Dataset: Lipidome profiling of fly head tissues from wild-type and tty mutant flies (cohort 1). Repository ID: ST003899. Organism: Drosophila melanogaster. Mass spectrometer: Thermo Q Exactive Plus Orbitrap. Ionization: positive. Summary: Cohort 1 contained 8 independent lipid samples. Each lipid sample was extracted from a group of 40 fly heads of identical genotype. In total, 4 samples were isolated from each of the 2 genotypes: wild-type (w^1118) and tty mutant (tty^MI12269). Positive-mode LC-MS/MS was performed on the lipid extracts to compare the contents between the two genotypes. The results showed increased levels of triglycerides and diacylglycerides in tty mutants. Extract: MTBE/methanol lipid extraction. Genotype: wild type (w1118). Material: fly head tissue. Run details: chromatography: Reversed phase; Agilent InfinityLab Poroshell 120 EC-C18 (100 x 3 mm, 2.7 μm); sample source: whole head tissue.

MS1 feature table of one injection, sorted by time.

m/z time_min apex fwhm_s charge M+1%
311.179 8.69 1.8e5 11 1 29
448.244 8.69 1.8e5 11 1 23
345.185 8.69 1.5e5 12 1 25
366.300 8.69 9.2e4 15 1 30
314.162 8.69 7.4e4 8 - -
371.212 8.69 6.4e4 13 - -
555.293 8.70 2.9e5 13 - -
400.306 8.70 2.8e5 12 1 26
327.337 8.70 2.0e5 11 - -
341.353 8.70 1.3e5 10 1 19
376.227 8.70 8.5e4 12 - -
392.258 8.70 6.4e4 10 - -
369.182 8.71 3.2e5 11 1 28
346.217 8.71 3.0e5 11 1 28
573.304 8.71 2.5e5 13 - -
364.227 8.71 2.0e5 11 1 35
316.240 8.71 1.0e5 16 - -
336.274 8.71 9.9e4 17 - -
595.285 8.71 9.1e4 13 1 24
313.159 8.72 2.3e5 12 - -
512.416 8.72 4.1e5 13 1 30
322.295 8.72 1.2e5 18 1 20
305.269 8.72 1.1e5 19 - -
354.155 8.73 7.2e4 12 - -
358.259 8.73 6.7e4 14 - -
446.324 8.74 5.0e4 13 - -
574.307 8.77 6.2e4 12 - -
498.259 8.78 2.7e5 20 - -
311.258 8.78 2.0e5 20 1 24
402.358 8.78 1.0e5 13 1 27
317.247 8.78 7.0e4 15 - -
468.390 8.79 3.4e5 15 1 28
356.247 8.79 2.4e5 13 - -
372.347 8.79 2.4e5 13 1 25
650.138 8.79 2.0e5 25 1 41
670.327 8.79 1.5e5 13 1 39
360.363 8.79 1.3e5 13 1 31
556.296 8.79 8.1e4 14 - -
418.295 8.79 6.6e4 12 - -
356.280 8.80 1.9e5 13 - -
504.272 8.80 8.2e4 12 - -
321.240 8.81 4.4e5 17 1 20
394.329 8.82 8.9e4 10 - -
356.352 8.83 7.1e4 17 - -
652.134 8.83 6.5e4 26 - -
516.306 8.84 4.0e5 12 - -
498.283 8.84 1.4e5 16 1 25
341.154 8.84 1.4e5 16 - -
412.342 8.84 1.4e5 15 - -
590.426 8.84 5.1e4 13 - -
708.456 8.84 5.0e4 10 - -
486.291 8.85 1.1e5 13 - -
507.269 8.85 1.0e5 12 - -
307.227 8.85 8.0e4 11 1 24
664.430 8.85 7.0e4 12 - -
517.310 8.86 1.0e5 12 - -
485.287 8.87 4.2e5 13 - -
449.266 8.87 6.8e4 12 - -
424.363 8.88 2.4e5 13 1 24
467.277 8.88 2.3e5 13 1 28
339.289 8.88 1.5e5 28 - -
313.257 8.88 1.0e5 14 - -
540.447 8.88 1.0e5 11 1 27
396.403 8.88 6.1e4 11 - -
337.214 8.88 6.0e4 16 - -
600.323 8.89 1.1e5 15 - -
621.301 8.89 9.2e4 15 - -
317.209 8.89 9.1e4 13 - -
676.382 8.89 5.9e4 15 - -
370.331 8.90 1.0e5 23 1 34
312.253 8.91 5.4e5 13 - -
683.210 8.91 2.0e5 12 1 42
400.273 8.91 1.8e5 13 - -
581.309 8.91 3.4e5 14 1 31
599.319 8.91 3.2e5 15 - -
395.400 8.91 2.4e5 11 - -
320.316 8.91 1.9e5 13 - -
496.421 8.91 1.4e5 12 1 30
417.336 8.91 7.5e4 11 1 30
490.233 8.91 7.1e4 12 - -
903.547 8.91 7.0e4 10 - -
471.236 8.91 7.0e4 11 - -
340.285 8.91 6.8e4 12 1 23
480.309 8.91 5.6e4 9 - -
405.228 8.91 5.3e4 12 - -
678.255 8.92 5.0e5 12 1 41
532.352 8.92 2.7e5 13 - -
383.246 8.92 1.4e5 12 1 23
576.378 8.92 1.4e5 13 1 39
620.404 8.92 8.6e4 11 1 37
410.348 8.92 5.4e4 10 - -
488.325 8.93 4.4e5 13 - -
358.241 8.93 1.6e5 18 - -
303.289 8.93 1.4e5 13 1 19
546.400 8.93 8.1e4 13 1 30
444.299 8.94 3.6e5 13 1 22
505.356 8.94 1.7e5 11 1 18
408.368 8.94 1.4e5 13 1 28
329.211 8.94 1.0e5 12 - -
434.267 8.94 1.0e5 10 - -
391.342 8.94 5.8e4 8 - -
550.245 8.94 5.8e4 9 - -
364.342 8.95 2.3e5 15 - -
476.322 8.95 1.2e5 12 1 27
533.355 8.95 7.8e4 13 - -
363.196 8.95 7.5e4 18 - -
493.281 8.95 6.4e4 13 - -
491.341 8.96 2.3e5 11 1 22
489.329 8.96 9.8e4 12 - -
449.255 8.96 9.3e4 13 1 33
330.163 8.97 1.1e5 11 - -
347.316 8.97 9.1e4 12 - -
385.178 8.97 5.0e4 20 - -
425.214 8.97 4.1e5 12 - -
496.241 8.97 1.6e5 13 - -
546.280 8.97 1.2e5 17 1 28
380.337 8.98 1.0e5 15 - -
365.346 8.98 5.9e4 10 - -
448.291 8.99 3.1e5 12 1 26
483.327 8.99 8.9e4 12 1 20
595.318 8.99 8.7e4 18 - -
406.308 8.99 6.0e4 23 - -
699.184 8.99 5.9e4 12 - -
426.218 9.00 1.0e5 10 - -
350.290 9.00 5.5e4 30 - -
346.332 9.03 1.8e5 17 1 24
366.321 9.03 9.0e4 13 - -
422.324 9.03 6.8e4 12 - -
482.324 9.04 3.6e5 12 - -
511.303 9.04 2.9e5 13 1 27
493.292 9.04 1.5e5 13 - -
502.374 9.04 9.5e4 14 1 32
676.463 9.04 7.0e4 12 - -
313.154 9.05 7.3e4 13 1 23
533.285 9.05 7.2e4 12 - -
929.563 9.05 6.5e4 7 1 57
353.266 9.05 5.5e4 15 - -
302.241 9.06 7.8e4 15 - -
494.296 9.07 5.3e4 11 - -
396.347 9.07 5.3e4 15 - -
313.159 9.08 9.4e4 11 1 31
670.327 9.08 9.3e4 15 - -
632.437 9.08 7.3e4 12 1 39
301.237 9.09 4.1e5 17 - -
337.274 9.09 2.9e5 17 1 22
331.284 9.09 7.3e4 21 1 26
458.347 9.09 7.2e4 14 1 34
324.223 9.09 6.2e4 15 - -
345.227 9.09 5.2e4 13 - -
394.306 9.09 5.1e4 11 - -
327.253 9.10 5.5e4 30 - -
440.277 9.10 3.9e5 12 1 19
653.300 9.10 9.8e4 12 - -
353.130 9.10 9.2e4 10 - -
309.203 9.11 3.4e5 15 1 18
323.219 9.11 3.1e5 16 - -
332.279 9.11 1.7e5 15 - -
318.264 9.11 8.5e4 18 - -
481.309 9.11 7.1e4 6 1 35
314.190 9.13 1.9e5 11 1 28
322.295 9.13 1.5e5 16 - -
360.232 9.13 1.0e5 10 - -
346.295 9.13 5.9e4 18 - -
305.251 9.14 4.6e5 14 - -
337.156 9.14 3.8e5 10 1 28
311.294 9.14 2.4e5 13 - -
328.321 9.14 7.1e4 16 - -
327.159 9.14 5.3e4 18 - -
332.201 9.15 4.3e5 11 1 26
305.269 9.16 1.4e5 13 - -
374.326 9.16 6.7e4 13 - -
314.269 9.16 6.5e4 13 - -
323.255 9.17 1.0e5 46 - -
301.216 9.17 9.8e4 16 - -
702.536 9.17 4.9e4 13 - -
469.393 9.18 6.3e4 15 - -
319.190 9.18 5.5e4 12 - -
310.238 9.19 9.8e4 12 1 25
448.340 9.19 8.5e4 13 1 31
499.303 9.19 5.9e4 14 - -
312.298 9.19 4.9e4 12 - -
463.131 9.20 1.2e5 10 1 30
588.411 9.20 8.1e4 12 - -
346.217 9.21 3.8e5 13 1 27
383.198 9.21 1.2e5 13 - -
480.157 9.21 7.5e4 11 - -
414.321 9.21 6.5e4 17 1 27
369.125 9.22 2.6e5 12 1 24
325.159 9.22 1.9e5 10 1 29
523.260 9.22 9.1e4 15 - -
456.230 9.22 7.8e4 9 - -
497.303 9.22 5.3e4 11 1 44
648.424 9.23 1.3e5 15 - -
957.585 9.23 6.6e4 8 - -
406.274 9.23 6.3e4 11 - -
516.249 9.23 1.8e5 13 1 25
497.266 9.23 5.8e4 5 - -
362.212 9.23 5.5e4 27 - -
509.343 9.23 5.4e4 9 - -
311.219 9.24 1.1e5 22 - -
